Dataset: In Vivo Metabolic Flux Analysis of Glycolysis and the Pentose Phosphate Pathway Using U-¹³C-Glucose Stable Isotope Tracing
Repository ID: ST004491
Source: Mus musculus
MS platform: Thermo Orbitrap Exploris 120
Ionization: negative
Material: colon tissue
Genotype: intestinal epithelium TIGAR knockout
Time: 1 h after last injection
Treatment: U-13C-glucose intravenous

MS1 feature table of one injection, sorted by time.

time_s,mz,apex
347,261.0381,4.6e5
347,94.9808,4.0e5
347,134.8947,3.5e5
347,592.0795,3.2e5
347,753.1877,2.8e5
347,623.0441,2.4e5
347,662.9892,2.1e5
347,338.9887,1.5e6
347,586.0593,1.1e6
347,354.0669,2.7e5
347,262.0325,8.8e5
347,358.9477,9.3e5
347,179.0561,5.0e5
347,178.8842,3.8e5
347,519.0522,2.5e5
347,356.9993,2.2e5
348,116.0071,1.3e6
348,302.0647,1.3e6
348,265.0426,6.0e5
348,378.9812,2.5e5
348,126.9493,2.4e5
348,199.0013,2.2e5
348,232.9395,2.0e5
348,141.0169,3.6e5
348,292.0432,4.4e5
348,293.0466,2.2e5
348,388.9583,8.9e5
348,100.9336,3.0e5
349,71.0139,1.4e6
349,75.0088,7.7e5
349,306.9400,5.1e5
349,274.8722,4.1e5
349,124.0074,1.2e6
349,165.0404,1.0e6
349,538.9285,2.6e5
349,424.9769,8.0e5
349,522.9539,6.4e5
349,197.8950,3.0e5
349,207.0146,2.0e5
349,502.9202,9.8e5
